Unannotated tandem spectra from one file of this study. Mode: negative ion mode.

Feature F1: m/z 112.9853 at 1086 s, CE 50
LARGE: 68.9954

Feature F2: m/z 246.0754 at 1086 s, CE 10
LARGE: 246.0751 | SMALL: 178.0510

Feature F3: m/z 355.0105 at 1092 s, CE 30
LARGE: 207.0656 / 287.0225 / 288.0259 | SMALL: 79.9565 / 85.0284 / 113.0234 / 116.9274 / 135.9009 / 179.0705 / 208.0690 / 275.0406 / 309.0046

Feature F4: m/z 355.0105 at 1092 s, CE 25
LARGE: 207.0656 / 287.0226 / 288.0259 | SMALL: 79.9563 / 113.0235 / 179.0705 / 275.0406 / 309.0048

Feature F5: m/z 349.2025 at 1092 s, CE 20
LARGE: 349.2021 | SMALL: 113.0238

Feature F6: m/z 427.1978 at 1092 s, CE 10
LARGE: 427.1971 | SMALL: 113.0237 / 175.0242

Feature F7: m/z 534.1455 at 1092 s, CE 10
LARGE: 534.1440 | SMALL: 112.9851 / 113.0239 / 193.0353

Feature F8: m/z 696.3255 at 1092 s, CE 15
LARGE: 411.1298 | SMALL: 113.0243 / 175.0247

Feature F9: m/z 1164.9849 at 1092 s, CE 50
LARGE: 83.0113 / 87.0061 / 88.0378 / 96.0065 / 142.0484 / 145.0593 / 165.1007 / 166.0849 / 183.1114 / 202.0961 / 209.0907 / 224.1017 / 255.0838 / 325.1496 | SMALL: 55.0162 / 58.0269 / 59.0112 / 71.0110 / 100.0376 / 101.0215 / 114.0533 / 122.0947 / 126.0535 / 127.0487 / 128.0326 / 130.0636 / 154.0482 / 157.0591 / 167.0800 / 168.0641 / 191.0802 / 203.0999 / 227.1014 / 235.1066 / 242.1122 / 323.1704

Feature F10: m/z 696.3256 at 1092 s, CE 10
LARGE: 411.1300 | SMALL: 510.2346

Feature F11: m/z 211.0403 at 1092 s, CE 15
LARGE: 211.0401 | SMALL: 182.9546

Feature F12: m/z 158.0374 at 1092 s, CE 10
LARGE: 158.0372 | SMALL: 116.0716

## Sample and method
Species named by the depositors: Homo sapiens
Project: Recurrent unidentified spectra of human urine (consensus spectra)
